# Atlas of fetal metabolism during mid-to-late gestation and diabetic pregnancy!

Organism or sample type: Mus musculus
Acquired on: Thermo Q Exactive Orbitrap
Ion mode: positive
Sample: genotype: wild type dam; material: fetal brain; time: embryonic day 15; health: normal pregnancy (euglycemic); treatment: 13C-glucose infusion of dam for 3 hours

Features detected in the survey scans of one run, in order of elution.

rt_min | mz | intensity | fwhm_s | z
18.89 | 846.6148 | 1.2e4 | 38 | -
18.89 | 842.6113 | 1.2e4 | 28 | -
18.89 | 711.6555 | 1.2e4 | 45 | -
18.89 | 372.7501 | 1.2e4 | 21 | -
18.89 | 876.5648 | 1.2e4 | 51 | -
18.89 | 514.6974 | 1.2e4 | 28 | -
18.89 | 811.6119 | 1.2e4 | 31 | -
18.89 | 482.7500 | 1.2e4 | 34 | -
18.89 | 691.6787 | 1.2e4 | 45 | -
18.89 | 350.0055 | 1.1e4 | 62 | -
18.89 | 178.9351 | 1.1e4 | 21 | -
18.89 | 200.9204 | 1.0e4 | 58 | -
18.89 | 898.5451 | 1.0e4 | 28 | -
18.89 | 800.5877 | 1.0e4 | 41 | -
18.89 | 442.7823 | 1.0e4 | 13 | -
18.89 | 962.5447 | 1.0e4 | 34 | -
18.89 | 340.8026 | 9.9e3 | 27 | -
18.89 | 882.5708 | 9.9e3 | 45 | -
18.89 | 698.6340 | 9.8e3 | 58 | -
18.89 | 733.6692 | 9.7e3 | 48 | -
18.89 | 826.6340 | 9.5e3 | 31 | -
18.89 | 302.8083 | 9.1e3 | 17 | -
18.89 | 702.6682 | 8.9e3 | 38 | -
18.89 | 753.6454 | 8.8e3 | 41 | -
18.89 | 808.6586 | 8.5e3 | 34 | -
18.89 | 783.6470 | 8.4e3 | 17 | -
18.89 | 187.0722 | 8.4e3 | 34 | -
18.89 | 922.5906 | 8.0e3 | 34 | -
18.89 | 784.6468 | 8.0e3 | 34 | -
18.95 | 638.6979 | 9.4e4 | 27 | -
18.95 | 198.9220 | 7.1e4 | 62 | -
18.95 | 660.6796 | 6.0e4 | 45 | 1
18.95 | 176.8502 | 5.7e4 | 21 | -
18.95 | 440.7843 | 5.5e4 | 24 | -
18.95 | 176.8683 | 4.9e4 | 24 | -
18.95 | 540.7401 | 3.9e4 | 24 | -
18.95 | 676.6535 | 3.9e4 | 28 | -
18.95 | 94.9050 | 3.7e4 | 27 | -
18.95 | 94.9198 | 3.7e4 | 21 | -
18.95 | 738.6530 | 3.5e4 | 31 | -
18.95 | 94.9409 | 3.2e4 | 24 | -
18.95 | 152.9196 | 3.0e4 | 86 | -
18.95 | 160.8796 | 2.5e4 | 21 | -
18.95 | 153.9572 | 2.4e4 | 97 | -
18.95 | 94.9332 | 2.4e4 | 17 | -
18.95 | 860.5920 | 2.3e4 | 41 | 1
18.95 | 838.6098 | 2.3e4 | 38 | -
18.95 | 424.8103 | 2.1e4 | 27 | -
18.95 | 776.6089 | 2.0e4 | 31 | -
18.95 | 416.7401 | 2.0e4 | 31 | -
18.95 | 176.8645 | 1.9e4 | 27 | -
18.95 | 740.6520 | 1.8e4 | 51 | -
18.95 | 741.6562 | 1.6e4 | 31 | -
18.95 | 157.9790 | 1.6e4 | 82 | -
18.95 | 198.8978 | 1.6e4 | 31 | -
18.95 | 650.6876 | 1.5e4 | 28 | -
18.95 | 380.7818 | 1.4e4 | 28 | -
18.95 | 824.6341 | 1.3e4 | 52 | -
18.95 | 598.6792 | 1.3e4 | 41 | -
18.95 | 436.7229 | 1.3e4 | 34 | -
18.95 | 250.0076 | 1.3e4 | 66 | -
18.95 | 176.9065 | 1.3e4 | 21 | -
18.95 | 792.6342 | 1.3e4 | 34 | 1
18.95 | 250.0635 | 1.2e4 | 51 | -
18.95 | 700.6649 | 1.2e4 | 24 | -
18.95 | 960.5454 | 1.2e4 | 21 | -
18.95 | 692.6785 | 1.2e4 | 41 | -
18.95 | 178.8475 | 1.2e4 | 14 | -
18.95 | 249.9448 | 1.1e4 | 31 | -
18.95 | 178.8088 | 1.1e4 | 14 | -
18.95 | 668.6649 | 1.1e4 | 28 | -
18.95 | 619.6875 | 1.0e4 | 51 | -
18.95 | 618.6882 | 1.0e4 | 48 | -
18.95 | 610.7010 | 9.5e3 | 38 | -
18.95 | 176.8874 | 9.4e3 | 21 | -
18.95 | 734.6686 | 8.9e3 | 41 | -
18.95 | 693.6775 | 8.8e3 | 24 | -
18.95 | 664.6784 | 8.7e3 | 24 | -
18.95 | 154.9174 | 8.7e3 | 31 | -
18.95 | 602.7140 | 8.0e3 | 31 | -
18.95 | 653.6910 | 7.7e3 | 34 | -
18.95 | 599.7101 | 7.7e3 | 45 | -
18.95 | 133.9791 | 7.5e3 | 34 | -
18.95 | 780.6091 | 7.3e3 | 21 | -
18.95 | 730.6328 | 6.5e3 | 38 | -
19.01 | 878.5633 | 1.4e4 | 28 | -
19.01 | 669.6656 | 1.1e4 | 45 | -
19.01 | 750.6430 | 1.0e4 | 21 | -
19.01 | 611.7004 | 9.6e3 | 45 | -
19.01 | 703.6685 | 9.0e3 | 38 | -
19.01 | 351.1298 | 9.0e3 | 97 | -
19.01 | 180.9852 | 8.8e3 | 31 | -
19.01 | 800.6213 | 8.7e3 | 17 | -
19.01 | 592.7226 | 7.8e3 | 62 | -
19.06 | 176.9389 | 2.1e4 | 24 | -
19.06 | 94.9550 | 1.8e4 | 28 | -
19.06 | 253.0509 | 1.4e4 | 38 | -
19.06 | 278.0971 | 1.2e4 | 76 | -
19.06 | 279.0918 | 9.9e3 | 89 | -
19.06 | 652.6909 | 7.6e3 | 24 | -
